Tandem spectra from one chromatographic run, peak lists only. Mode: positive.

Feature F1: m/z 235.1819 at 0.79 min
235.179: 100
125.031: 12

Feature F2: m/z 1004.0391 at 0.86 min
944.000: 100
944.978: 23
199.103: 22
470.789: 16
946.011: 15
553.965: 15
384.914: 15
583.871: 12
922.020: 11
677.967: 10

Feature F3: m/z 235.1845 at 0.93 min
86.094: 100
167.116: 30
194.965: 17
182.087: 13

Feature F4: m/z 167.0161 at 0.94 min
120.079: 100
97.094: 85
109.066: 71
150.064: 67
159.085: 59
84.958: 58
148.074: 56
131.053: 47

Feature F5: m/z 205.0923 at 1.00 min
188.069: 100
121.011: 15
102.057: 10
146.068: 9
195.976: 7
186.140: 7
181.946: 6
189.075: 5

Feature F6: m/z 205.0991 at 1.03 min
188.070: 100
205.098: 32
186.084: 12
163.005: 11
189.066: 9
146.057: 9
145.044: 9
188.131: 9
164.985: 8
164.937: 6

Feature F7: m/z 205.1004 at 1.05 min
188.071: 100
205.101: 17
98.992: 10
146.062: 7
189.077: 7
203.144: 6
165.108: 6
128.954: 5

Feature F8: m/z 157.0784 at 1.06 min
125.005: 100
106.993: 40
129.100: 36
83.084: 28
146.172: 15

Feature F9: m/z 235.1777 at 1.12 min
235.177: 100
217.111: 21
86.098: 20
118.088: 14
189.080: 11
147.018: 10
190.066: 9
194.997: 9
207.028: 5

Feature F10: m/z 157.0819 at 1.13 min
157.083: 100
131.084: 19
124.998: 15
148.023: 3

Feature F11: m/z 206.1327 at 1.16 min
188.071: 100
189.074: 28
178.996: 16
76.067: 15
89.944: 13
165.123: 13
146.059: 12
170.057: 12
159.092: 11
165.083: 10

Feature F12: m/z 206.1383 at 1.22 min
206.136: 100
188.070: 97
146.059: 31
76.078: 14
102.056: 11
189.073: 11
146.966: 9
113.059: 7

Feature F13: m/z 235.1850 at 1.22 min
235.182: 100
86.097: 27
101.060: 18
229.994: 11
218.122: 8
135.119: 7
217.105: 7
214.928: 6
90.890: 3

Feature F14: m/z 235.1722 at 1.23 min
86.094: 100
173.072: 33
211.934: 33
217.095: 24
157.075: 23
231.925: 20
210.960: 15
230.000: 7

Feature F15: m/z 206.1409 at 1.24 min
188.070: 100
206.140: 79
187.001: 14
189.071: 13
102.055: 9
145.079: 9
146.060: 8
153.083: 8
85.065: 8
163.941: 7

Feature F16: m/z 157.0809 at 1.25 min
116.979: 100
124.998: 86
137.113: 32

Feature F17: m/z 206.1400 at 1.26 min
188.069: 100
206.136: 79
189.072: 18
159.090: 14
132.079: 11
133.083: 10
137.097: 9
144.078: 9
114.971: 8
200.966: 8

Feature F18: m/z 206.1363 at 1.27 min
206.139: 100
188.074: 84
144.086: 11
76.077: 9
189.069: 9
190.074: 8
166.092: 8
162.007: 8
186.997: 7
102.971: 7

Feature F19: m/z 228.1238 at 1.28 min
228.122: 100
188.961: 10
168.073: 8
186.961: 8
211.147: 8
118.089: 7
182.983: 6
218.090: 5
127.039: 2

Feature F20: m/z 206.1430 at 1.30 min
206.143: 100
188.069: 90
146.058: 32
170.118: 17
102.058: 12
144.081: 11
188.126: 9
113.993: 9
181.953: 4

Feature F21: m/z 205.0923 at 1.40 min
188.072: 100
205.095: 45
189.076: 10
130.069: 9
144.081: 8
146.063: 7
159.087: 6

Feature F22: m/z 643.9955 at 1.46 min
115.040: 100
268.910: 100
235.923: 84
518.690: 78
614.804: 71
484.779: 67
332.073: 37

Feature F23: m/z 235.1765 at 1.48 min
86.094: 100
192.946: 36
228.963: 33

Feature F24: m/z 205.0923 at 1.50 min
188.070: 100
189.078: 17
205.096: 15
132.076: 10
186.952: 10
170.069: 7

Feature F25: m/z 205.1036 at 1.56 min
188.071: 100
189.078: 18
146.058: 17
159.092: 9
160.078: 7
144.081: 7
176.005: 7
97.987: 6
169.084: 6
187.096: 6

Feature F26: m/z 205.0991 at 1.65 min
188.070: 100
189.072: 13
144.081: 7
159.093: 4

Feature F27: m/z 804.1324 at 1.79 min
183.100: 100
644.033: 12
184.102: 12
560.784: 8
612.016: 8
554.102: 7
645.003: 6
606.829: 5
468.862: 5
757.939: 4

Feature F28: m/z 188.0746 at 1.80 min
188.072: 100
146.062: 30
170.060: 12
144.073: 9

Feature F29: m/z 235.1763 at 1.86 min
235.179: 100
86.096: 19
113.058: 7
213.004: 6
199.108: 5
217.112: 5
199.080: 5
229.939: 3

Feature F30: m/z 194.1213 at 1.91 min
194.120: 100
131.083: 21
123.044: 17
147.940: 7

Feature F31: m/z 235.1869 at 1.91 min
86.094: 100
199.126: 34
230.974: 31
193.014: 21
229.986: 21
215.991: 19

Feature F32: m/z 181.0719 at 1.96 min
181.075: 100
132.977: 15
163.064: 15
165.117: 13
95.980: 12
124.052: 12
157.972: 11
169.898: 10

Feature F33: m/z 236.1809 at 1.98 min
195.940: 100
212.951: 84
207.129: 79
231.930: 70
236.183: 62
224.921: 32

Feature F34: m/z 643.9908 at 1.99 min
191.023: 100
387.012: 83
362.984: 79
341.100: 78
346.108: 76
340.809: 73
251.017: 68
463.828: 63
262.024: 40
522.770: 30

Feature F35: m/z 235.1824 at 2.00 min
235.181: 100
86.096: 24
212.961: 8
125.033: 7
195.106: 6
217.110: 5
210.952: 4

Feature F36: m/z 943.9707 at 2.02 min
708.708: 100
801.753: 81
505.082: 74
763.883: 73
677.323: 72
209.121: 68
644.033: 68
772.990: 59
732.098: 54
743.120: 53

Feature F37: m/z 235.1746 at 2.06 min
86.099: 100
217.104: 36
189.230: 7

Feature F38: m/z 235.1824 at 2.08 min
235.180: 100
86.096: 14
176.042: 9
153.010: 9
228.959: 7
194.939: 7
173.081: 7
217.116: 7
212.959: 6
217.027: 2

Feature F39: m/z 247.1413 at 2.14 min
188.071: 100
214.149: 11
190.101: 11
113.091: 10
219.065: 6
189.074: 6
146.050: 4

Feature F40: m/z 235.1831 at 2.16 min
235.179: 100
86.099: 15
217.111: 3
194.980: 3

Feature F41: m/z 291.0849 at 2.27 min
291.083: 100
139.038: 58
123.042: 48
165.053: 46
158.121: 32
135.044: 31
249.064: 26
189.048: 25
167.092: 23
181.082: 23

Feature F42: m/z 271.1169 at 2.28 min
271.118: 100
180.075: 12
230.141: 11
255.136: 11
221.150: 9
253.104: 8
269.242: 7
181.055: 7

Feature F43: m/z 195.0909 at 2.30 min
195.089: 100
135.049: 3

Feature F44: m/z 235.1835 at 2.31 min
235.180: 100
86.095: 17
200.092: 5
97.988: 5
170.940: 5
174.113: 4

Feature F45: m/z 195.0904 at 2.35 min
195.090: 100
190.989: 16
171.957: 6

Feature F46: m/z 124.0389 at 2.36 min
124.038: 100
110.037: 49
96.046: 42

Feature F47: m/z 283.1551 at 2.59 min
283.156: 100
243.827: 16
247.030: 15
247.253: 12
154.135: 12
281.121: 9
265.133: 7
207.057: 5
224.021: 5
148.956: 5

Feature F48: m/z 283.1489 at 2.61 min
265.141: 100
215.992: 63
242.016: 50
281.134: 45
194.072: 39
267.148: 36
99.097: 35
103.073: 35
205.085: 29
209.032: 29

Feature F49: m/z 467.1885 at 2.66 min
467.191: 100
243.085: 22
210.091: 16
159.086: 16
349.997: 15
465.208: 15
140.060: 13
237.998: 12
184.071: 12
397.207: 12

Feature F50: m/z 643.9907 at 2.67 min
595.107: 100
331.760: 86
347.177: 70
306.869: 64
467.181: 64
283.155: 60
486.984: 60
307.141: 51
472.086: 42
423.161: 31

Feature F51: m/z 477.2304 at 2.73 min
477.226: 100
295.101: 39
142.942: 31
470.250: 28
238.083: 27
288.840: 25
441.182: 25
297.001: 24
227.917: 21
115.030: 21

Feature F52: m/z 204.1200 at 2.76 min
158.118: 100
204.121: 43
158.974: 22
86.097: 18
185.110: 15
193.002: 10

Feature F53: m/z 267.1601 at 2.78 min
249.171: 100
203.988: 90
231.117: 85
223.111: 79
83.086: 77
205.010: 57
207.078: 54
197.128: 49
213.117: 48
159.080: 38

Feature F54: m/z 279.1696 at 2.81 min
279.168: 100
120.082: 47
166.084: 27
261.192: 18
186.120: 12
233.168: 12
115.072: 12
225.091: 11
149.025: 11
197.076: 11

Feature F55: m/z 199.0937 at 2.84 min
199.097: 100
156.138: 27
171.087: 22
174.967: 21
95.012: 18
158.958: 17
163.144: 17
181.125: 16
186.918: 16
178.092: 11

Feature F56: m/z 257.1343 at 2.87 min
257.136: 100
131.976: 41
252.966: 26
121.102: 24
221.120: 24
103.073: 23
241.039: 20
251.145: 19
197.128: 19
187.165: 18

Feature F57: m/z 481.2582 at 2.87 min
481.256: 100
313.103: 18
229.119: 17
255.120: 17
425.169: 17
267.156: 16
428.870: 16
381.134: 13
441.134: 12
281.039: 12

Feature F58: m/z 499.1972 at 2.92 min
499.192: 100
397.111: 14
154.020: 13
343.102: 13
185.080: 13
229.081: 12
221.141: 12
151.043: 12
267.153: 11
471.246: 11

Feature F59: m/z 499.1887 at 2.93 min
499.195: 100
199.058: 12
185.078: 11
331.209: 10
337.140: 10
351.132: 10
463.408: 10
316.071: 9
132.098: 9
456.030: 9

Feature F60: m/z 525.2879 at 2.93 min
525.285: 100
219.104: 63
181.055: 43
86.095: 18
336.138: 17
191.105: 14
256.096: 13
325.160: 11
220.102: 11
307.045: 9

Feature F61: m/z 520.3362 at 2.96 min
503.308: 100
520.337: 74
274.902: 21
369.106: 18
265.122: 18
237.141: 17
305.102: 17
133.058: 15
133.089: 15
416.257: 15

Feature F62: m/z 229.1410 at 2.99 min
229.140: 100
181.954: 13
193.092: 11
151.112: 11
169.058: 9
153.058: 8
186.950: 6
151.868: 6

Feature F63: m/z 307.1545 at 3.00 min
307.154: 100
167.075: 18
107.087: 17
177.083: 15
258.063: 14
109.099: 14
265.115: 13
302.992: 13
242.148: 12
151.046: 12

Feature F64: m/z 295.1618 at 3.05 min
295.166: 100
194.117: 35
181.060: 23
143.071: 21
183.079: 21
91.057: 18
125.034: 17
293.146: 16
125.023: 15
169.044: 15

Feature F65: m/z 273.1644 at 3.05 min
231.020: 100
123.049: 87
233.051: 87
177.030: 84
139.037: 78
151.038: 68
199.026: 64
236.041: 62
216.102: 58
165.068: 56

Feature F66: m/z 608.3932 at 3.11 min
608.401: 100
591.360: 66
265.762: 43
351.437: 43
181.046: 32
268.186: 32
231.910: 30
330.171: 30
557.080: 29
183.064: 28

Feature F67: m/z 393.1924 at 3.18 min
393.188: 100
290.066: 11
337.093: 11
119.046: 9
219.101: 8
167.069: 8
246.169: 8
216.141: 7
349.123: 7
231.058: 7

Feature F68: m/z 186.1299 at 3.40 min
186.127: 100
163.114: 57
164.117: 36
145.102: 19
163.942: 17
89.939: 17
181.942: 16
181.128: 16
127.090: 15
163.197: 6

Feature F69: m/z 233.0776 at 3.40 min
233.077: 100
125.036: 12
86.096: 12
84.933: 12
177.015: 9
215.128: 7

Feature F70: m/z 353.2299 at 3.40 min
353.235: 100
351.187: 32
351.215: 32
269.166: 22
291.121: 22
312.033: 20
178.096: 19
295.052: 18
107.051: 17
166.096: 16

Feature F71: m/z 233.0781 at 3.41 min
233.078: 100
217.086: 3
86.095: 3
192.952: 3
81.069: 2
171.136: 1
179.071: 1

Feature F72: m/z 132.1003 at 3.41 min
132.101: 100
104.005: 19

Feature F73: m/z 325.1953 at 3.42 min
167.105: 100
111.045: 65
143.106: 62
309.046: 58
265.130: 52
98.979: 51
291.204: 51
309.209: 50
181.052: 48
201.036: 47

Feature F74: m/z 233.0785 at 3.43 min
233.077: 100
86.096: 5
169.086: 2
133.104: 2
187.005: 2
123.048: 2
205.945: 2
231.114: 1

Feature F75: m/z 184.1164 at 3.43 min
184.113: 100
161.098: 49
163.110: 23
75.028: 18
113.965: 17
125.031: 16
160.982: 13
156.142: 11
159.962: 11
180.112: 11

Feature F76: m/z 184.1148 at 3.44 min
184.114: 100
161.097: 43
156.145: 17
109.100: 15
79.023: 12
119.985: 12
179.104: 9
131.969: 9
163.112: 8
162.096: 8

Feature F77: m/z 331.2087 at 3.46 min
331.213: 100
181.049: 43
329.196: 22
263.128: 21
313.104: 21
225.105: 20
139.062: 18
273.114: 17
212.079: 17
243.098: 16

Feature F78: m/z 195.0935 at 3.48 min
140.067: 100
136.044: 62

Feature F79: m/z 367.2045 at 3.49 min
365.194: 100
309.169: 93
351.218: 76
150.060: 70
247.129: 68
229.129: 65
233.105: 61
251.124: 61
347.187: 61
265.135: 57

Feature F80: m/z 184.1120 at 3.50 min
161.097: 100
181.126: 46
156.136: 45
163.118: 44
179.110: 38
97.969: 30
121.065: 30
165.129: 29
77.003: 27
125.033: 27

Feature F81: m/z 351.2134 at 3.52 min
351.213: 100
288.189: 9
333.203: 9
235.091: 8
269.193: 8
216.977: 6
265.039: 6
293.168: 5
298.001: 5
266.148: 5

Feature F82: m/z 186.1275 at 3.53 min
163.116: 100
186.131: 57
181.125: 32
124.049: 12
145.103: 11
164.118: 10
95.020: 10
167.113: 10
181.014: 8
93.034: 7

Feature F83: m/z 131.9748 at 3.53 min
86.097: 100

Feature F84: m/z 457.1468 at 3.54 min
457.146: 100
243.117: 20
129.051: 19
195.069: 19
455.018: 18
143.115: 17
385.030: 17
133.084: 17
260.095: 15
421.207: 13

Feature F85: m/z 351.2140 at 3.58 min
351.212: 100
193.083: 15
290.118: 15
208.134: 14
299.040: 13
268.932: 11
332.207: 11
247.175: 11
321.106: 11
195.051: 10

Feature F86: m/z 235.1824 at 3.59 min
235.181: 100
86.097: 21
179.077: 13
210.963: 9
217.101: 8

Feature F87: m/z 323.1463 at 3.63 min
323.145: 100
173.126: 28
209.086: 27
133.969: 20
305.173: 20
284.927: 17
99.081: 16
321.160: 16
220.933: 15
261.149: 14

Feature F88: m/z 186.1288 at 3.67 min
163.114: 100
186.131: 52
181.125: 39
145.104: 15
138.072: 13
164.120: 11
182.128: 11
77.002: 10
121.103: 9
120.029: 9

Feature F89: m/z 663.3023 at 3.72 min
139.073: 100
301.122: 57
203.067: 32
385.122: 26
403.182: 25
323.139: 23
383.204: 22
415.123: 21
140.080: 20
127.033: 20

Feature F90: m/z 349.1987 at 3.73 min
349.194: 100
230.042: 16
123.079: 14
232.102: 12
296.191: 11
307.186: 10
313.163: 10
295.159: 9
314.172: 9
265.103: 9

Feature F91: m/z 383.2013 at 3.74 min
383.202: 100
209.124: 24
257.050: 23
289.277: 22
273.080: 22
165.120: 21
209.081: 21
365.192: 18
251.169: 18
321.121: 18

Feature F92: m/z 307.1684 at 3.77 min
173.096: 100
107.051: 91
269.108: 47
187.106: 45
171.080: 42
161.093: 39
171.012: 37
219.061: 37
111.041: 36
121.009: 35

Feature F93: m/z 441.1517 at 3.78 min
229.091: 100
439.098: 96
317.218: 88
340.134: 82
303.117: 77
228.159: 75
344.851: 75
331.210: 73
365.188: 70
339.117: 68

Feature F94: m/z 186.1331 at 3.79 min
186.131: 100
163.116: 94
181.126: 37
164.117: 11
91.054: 8
145.105: 8
107.954: 6
167.977: 5
84.958: 5

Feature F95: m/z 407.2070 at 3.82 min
407.201: 100
364.233: 25
168.083: 24
217.128: 22
388.213: 21
225.130: 20
184.104: 20
294.138: 19
357.241: 17
205.053: 16

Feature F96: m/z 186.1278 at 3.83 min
163.113: 100
186.129: 77
181.124: 28
127.098: 12
122.079: 6
164.109: 6
107.054: 6
123.114: 6
75.025: 6
145.102: 6

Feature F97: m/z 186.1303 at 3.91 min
163.117: 100
186.133: 86
181.128: 34
145.101: 33
127.094: 19
164.115: 17
182.124: 11
111.063: 7
146.108: 6
183.121: 6

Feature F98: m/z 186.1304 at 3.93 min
163.115: 100
186.132: 80
181.126: 40
145.111: 11
127.094: 11
164.114: 10
181.954: 6
128.096: 6

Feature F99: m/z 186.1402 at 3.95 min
163.115: 100
181.125: 18
164.114: 12
127.092: 7
117.074: 5
145.097: 4
125.988: 4

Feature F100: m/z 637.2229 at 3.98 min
637.226: 100
635.215: 32
635.040: 21
290.996: 21
440.144: 21
297.151: 20
272.985: 20
441.143: 19
337.134: 17
451.097: 17

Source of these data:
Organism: Homo sapiens
Instrument: maXis
Preparation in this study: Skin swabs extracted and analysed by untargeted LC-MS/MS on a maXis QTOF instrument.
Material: skin swab
Clinical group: psoriasis
Data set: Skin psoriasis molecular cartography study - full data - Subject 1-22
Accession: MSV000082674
